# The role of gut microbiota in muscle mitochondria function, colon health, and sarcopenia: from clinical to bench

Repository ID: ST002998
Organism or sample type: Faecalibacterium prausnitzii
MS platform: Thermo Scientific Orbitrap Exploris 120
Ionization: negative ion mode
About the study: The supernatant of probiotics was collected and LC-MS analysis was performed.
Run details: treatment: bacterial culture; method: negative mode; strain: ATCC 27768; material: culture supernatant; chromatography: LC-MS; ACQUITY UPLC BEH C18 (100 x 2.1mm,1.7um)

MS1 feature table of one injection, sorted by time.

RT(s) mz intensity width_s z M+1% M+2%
122 582.3 1.3e5 4 - - -
123 175.1 2.3e6 5 - - -
123 410.1 1.3e6 6 - - -
123 602.3 1.2e6 3 1 29 -
123 300.2 6.0e5 7 - - -
123 305.1 5.3e5 3 - - -
123 761.4 5.0e5 3 - - -
123 729.4 4.4e5 3 1 43 -
123 412.2 4.2e5 8 - - -
123 197.1 4.1e5 5 - - -
123 310.1 3.3e5 8 - - -
123 495.2 3.2e5 3 - - -
123 140.0 1.9e5 5 - - -
123 96.0 1.6e5 18 - - -
123 689.4 1.5e5 3 - - -
123 737.4 1.5e5 6 - - -
123 466.2 1.4e5 4 - - -
124 709.4 1.7e6 3 1 41 -
124 780.5 4.1e5 3 1 40 -
124 195.1 3.6e5 4 - - -
124 206.1 2.4e5 5 - - -
124 244.1 1.8e5 4 - - -
124 530.3 1.3e5 4 - - -
124 188.1 2.3e6 3 - - -
124 364.2 9.8e5 3 - - -
124 173.1 8.1e5 5 - - -
124 256.1 7.3e5 4 - - -
124 143.0 7.1e5 5 - - -
124 219.1 3.5e5 3 - - -
124 379.1 2.9e5 3 - - -
124 323.1 1.6e5 9 - - -
124 719.4 1.4e5 8 - - -
125 545.2 7.9e5 3 1 27 -
125 506.2 7.6e5 3 - - -
125 399.1 5.6e5 5 1 37 -
125 234.0 2.8e5 5 - - -
125 499.3 2.4e5 6 - - -
125 514.2 2.3e5 5 - - -
125 723.4 1.8e5 3 - - -
125 367.9 1.4e5 7 - - -
126 112.0 2.9e6 3 - - -
126 311.1 1.7e6 3 - - -
126 368.2 1.5e6 4 1 18 -
126 222.1 1.4e6 3 1 13 21
126 263.1 1.4e6 5 1 14 -
126 404.2 1.0e6 3 1 18 -
126 399.3 8.4e5 6 1 25 -
126 100.0 6.9e5 3 - - -
126 296.1 5.4e5 3 1 23 -
126 478.2 4.8e5 3 1 31 -
126 520.2 4.6e5 3 - - -
126 283.1 3.5e5 5 - - -
126 381.0 3.4e5 3 1 30 -
126 333.0 2.9e5 4 - - -
126 727.4 2.3e5 2 - - -
126 577.3 2.1e5 3 - - -
126 108.0 2.5e6 3 - - -
126 325.0 2.1e6 3 - - -
126 273.1 1.8e6 7 1 14 -
126 213.0 1.2e6 4 - - -
126 185.0 1.0e6 4 - - -
126 524.2 9.5e5 3 1 24 -
126 516.2 8.2e5 3 - - -
126 563.2 6.9e5 3 1 22 -
126 473.3 5.0e5 6 1 32 -
126 517.3 4.5e5 3 - - -
126 526.4 3.6e5 4 - - -
126 500.2 3.4e5 3 - - -
126 628.3 2.5e5 3 - - -
126 415.1 2.2e5 3 - - -
126 625.3 2.1e5 4 - - -
127 408.1 2.9e6 3 1 17 -
127 480.2 1.3e6 3 1 28 -
127 443.3 1.1e6 5 - - -
127 427.2 9.2e5 3 - - -
127 298.2 9.2e5 3 1 15 -
127 312.0 8.4e5 3 - - -
127 518.2 8.2e5 3 1 19 -
127 531.3 7.6e5 3 - - -
127 492.2 7.1e5 3 1 27 -
127 526.2 6.8e5 5 - - -
127 288.1 5.5e5 3 - - -
127 348.2 4.2e5 5 - - -
127 435.2 4.1e5 4 - - -
127 315.1 4.0e5 4 - - -
127 268.0 3.6e5 5 - - -
127 209.0 3.5e5 5 - - -
127 498.3 3.3e5 4 - - -
127 383.2 3.0e5 3 - - -
127 713.4 2.7e5 3 - - -
127 467.2 2.3e5 5 - - -
127 747.3 2.3e5 3 - - -
127 533.2 2.1e5 2 - - -
127 656.3 1.3e5 5 - - -
128 452.2 1.5e6 4 - - -
128 410.1 1.2e6 3 - - -
128 378.2 5.5e5 3 - - -
128 154.0 3.8e5 3 - - -
128 666.3 3.1e5 5 - - -
128 486.2 2.5e5 9 - - -
128 403.2 2.3e5 2 - - -
128 261.1 1.3e6 4 1 16 -
128 334.2 8.3e5 3 - - -
128 496.3 8.2e5 5 1 31 -
128 336.2 7.8e5 4 - - -
128 231.1 5.6e5 3 - - -
128 246.1 3.4e5 5 - - -
128 790.4 2.9e5 3 - - -
128 668.3 2.7e5 3 - - -
128 565.2 2.4e5 7 - - -
128 351.1 2.1e5 4 - - -
129 158.1 2.4e6 4 - - -
129 306.2 2.1e6 4 1 13 -
129 249.1 8.0e5 3 - - -
129 413.2 7.1e5 3 - - -
129 600.3 3.5e5 3 - - -
129 267.1 3.4e5 5 - - -
129 381.1 3.2e5 3 - - -
129 204.1 2.9e5 3 - - -
129 595.4 2.4e5 5 - - -
129 380.2 2.4e5 7 - - -
130 272.2 7.7e5 3 - - -
130 350.1 4.4e5 3 - - -
130 333.1 3.5e5 4 - - -
130 362.2 3.5e5 7 - - -
130 539.3 3.4e5 4 - - -
130 463.1 3.0e5 2 - - -
130 311.1 1.6e6 3 1 31 -
130 320.2 9.9e5 3 - - -
130 459.2 5.5e5 3 1 33 -
130 524.3 2.7e5 9 - - -
131 222.0 1.7e6 3 - - -
131 541.2 1.2e6 3 - - -
131 779.4 1.1e6 3 1 46 -
131 390.1 6.4e5 3 - - -
131 119.0 6.3e5 5 - - -
131 535.2 3.2e5 3 - - -
131 587.3 2.9e5 5 - - -
131 569.3 2.8e5 2 - - -
131 596.3 2.7e5 3 - - -
131 640.3 2.5e5 3 - - -
131 576.3 1.7e5 3 - - -
131 396.2 1.4e5 3 - - -
132 438.2 2.7e6 3 - - -
132 454.1 1.9e6 3 - - -
132 411.2 1.6e6 7 - - -
132 227.1 1.4e6 3 - - -
132 363.1 9.2e5 3 - - -
132 245.1 6.5e5 4 - - -
132 832.4 6.4e5 3 - - -
132 573.2 5.7e5 3 - - -
132 385.2 5.3e5 2 - - -
132 715.3 4.8e5 3 - - -
132 370.2 3.5e5 4 - - -
132 655.3 3.5e5 7 - - -
132 685.4 2.9e5 2 - - -
132 765.4 2.5e5 3 - - -
132 701.4 2.3e5 3 - - -
132 254.1 1.9e5 6 - - -
132 318.1 2.3e6 3 1 18 -
132 606.3 7.5e5 3 1 45 -
132 530.3 4.3e5 3 - - -
133 201.0 2.6e6 5 - - -
133 378.2 2.3e6 3 - - -
133 100.0 9.8e5 3 - - -
133 74.0 5.6e5 2 - - -
133 430.2 4.7e5 3 - - -
133 239.1 3.1e5 10 - - -
133 466.2 2.9e5 3 - - -
134 300.2 2.6e6 3 - - -
134 439.2 1.6e6 3 1 21 -
134 92.0 1.4e6 4 - - -
134 71.0 1.0e6 11 - - -
134 289.1 8.0e5 3 - - -
134 115.0 6.8e5 5 - - -
134 252.1 6.7e5 5 - - -
134 671.4 6.3e5 3 - - -
134 269.1 5.8e5 5 - - -
134 621.3 3.4e5 5 - - -
134 461.2 3.2e5 4 - - -
134 346.2 3.1e5 3 - - -
134 291.1 3.1e5 4 - - -
134 766.4 2.7e5 4 - - -
134 475.2 2.6e5 5 - - -
134 705.4 1.7e5 7 - - -
134 193.1 1.3e6 4 - - -
134 550.4 9.3e5 9 1 39 -
134 258.0 6.3e5 3 - - -
134 428.2 5.0e5 6 - - -
135 358.1 2.8e6 3 1 16 -
135 394.1 7.4e5 3 - - -
135 249.1 6.4e5 3 - - -
135 366.2 4.8e5 3 - - -
135 322.2 4.7e5 3 - - -
135 525.2 3.7e5 5 - - -
135 220.1 1.6e5 5 - - -
136 328.2 1.4e6 3 - - -
136 185.1 9.9e5 5 - - -
136 429.3 6.3e5 6 - - -
136 451.3 4.9e5 6 - - -
